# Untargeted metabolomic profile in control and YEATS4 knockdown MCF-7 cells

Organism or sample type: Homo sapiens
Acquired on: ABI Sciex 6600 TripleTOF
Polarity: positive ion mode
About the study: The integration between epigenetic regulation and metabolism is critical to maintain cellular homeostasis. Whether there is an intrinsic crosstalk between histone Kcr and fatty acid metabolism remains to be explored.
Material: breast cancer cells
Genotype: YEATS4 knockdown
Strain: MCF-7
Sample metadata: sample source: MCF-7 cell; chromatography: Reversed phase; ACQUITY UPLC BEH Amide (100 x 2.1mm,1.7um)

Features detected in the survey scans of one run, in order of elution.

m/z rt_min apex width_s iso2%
279.614 4.26 3.5e3 3 -
542.245 4.26 3.5e3 3 -
411.159 4.26 3.1e3 4 -
299.104 4.26 2.9e3 4 -
276.083 4.26 2.2e3 4 -
461.219 4.26 1.8e3 3 -
478.197 4.26 1.6e3 3 -
90.057 4.28 3.9e3 3 -
592.208 4.28 2.9e3 3 -
423.161 4.28 2.2e3 4 -
159.001 4.29 5.4e3 14 -
143.059 4.29 2.4e3 18 -
329.055 4.30 3.1e3 4 -
156.043 4.30 2.9e3 3 -
369.126 4.30 2.8e3 5 -
324.064 4.30 2.4e3 3 -
400.131 4.30 2.3e3 10 -
362.036 4.31 4.1e3 18 -
486.047 4.31 2.6e3 4 -
239.111 4.31 2.4e3 6 -
178.092 4.31 2.2e3 5 -
242.994 4.31 2.0e3 18 -
417.136 4.31 1.8e3 18 -
252.061 4.32 1.0e4 7 -
312.073 4.32 5.8e3 6 -
433.112 4.32 3.6e3 5 -
111.007 4.32 2.0e3 19 -
284.591 4.32 1.9e3 5 -
315.186 4.33 9.6e3 3 -
85.031 4.34 1.3e4 4 -
240.129 4.34 1.2e4 3 -
144.106 4.34 9.1e3 3 -
300.141 4.34 3.3e3 3 -
401.108 4.34 2.5e3 9 -
270.020 4.35 6.9e3 5 -
253.563 4.35 6.1e3 4 -
202.051 4.35 2.8e3 14 -
405.148 4.35 2.5e3 5 -
451.072 4.35 2.2e3 5 -
418.092 4.35 1.8e3 6 -
102.058 4.36 1.0e4 4 -
524.074 4.36 8.9e3 3 -
341.095 4.36 6.9e3 5 -
435.038 4.36 5.7e3 4 -
330.031 4.36 5.2e3 6 -
347.064 4.36 5.0e3 5 -
356.045 4.36 4.8e3 3 -
540.101 4.36 4.8e3 3 -
262.541 4.36 4.5e3 3 -
206.023 4.36 4.3e3 4 -
201.165 4.36 2.6e3 5 -
434.235 4.36 2.5e3 3 -
61.012 4.36 2.0e3 5 -
452.192 4.36 1.9e3 3 -
514.129 4.36 1.8e3 4 -
677.157 4.36 1.8e3 3 -
304.135 4.36 1.8e3 4 -
392.108 4.36 1.8e3 4 -
232.058 4.37 1.1e4 5 -
346.009 4.37 1.0e4 5 -
506.119 4.37 8.6e3 3 -
148.047 4.37 4.1e3 5 -
106.051 4.37 2.6e3 3 -
246.057 4.37 2.6e3 5 -
254.041 4.37 2.6e3 4 -
311.124 4.37 2.5e3 3 -
298.003 4.37 2.2e3 18 -
361.050 4.37 2.1e3 3 -
419.065 4.37 1.8e3 4 -
491.142 4.37 1.7e3 3 -
417.083 4.38 5.4e3 6 -
488.160 4.38 4.5e3 6 -
330.028 4.38 3.4e3 6 -
303.996 4.38 2.7e3 6 -
244.088 4.39 8.9e3 3 -
141.044 4.39 3.4e3 17 -
179.033 4.39 2.5e3 4 -
336.144 4.39 2.0e3 9 -
175.124 4.39 1.8e3 5 -
342.183 4.39 1.6e3 10 -
319.617 4.39 1.6e3 3 -
99.981 4.40 2.7e3 20 -
261.576 4.40 1.7e3 8 -
310.133 4.40 1.6e3 8 -
157.022 4.42 7.3e3 20 -
83.000 4.42 5.4e3 13 -
282.130 4.42 4.5e3 7 -
189.129 4.42 4.4e3 3 -
323.139 4.42 2.7e3 11 -
470.203 4.42 1.8e3 10 -
240.996 4.43 1.2e4 17 -
87.102 4.43 4.9e3 13 -
122.084 4.43 4.1e3 5 -
235.606 4.43 2.8e3 9 -
330.073 4.44 1.6e4 2 -
260.968 4.44 2.2e3 17 -
159.002 4.45 7.9e3 11 -
414.970 4.45 5.8e3 11 -
286.038 4.45 4.2e3 10 -
246.143 4.45 3.5e3 4 -
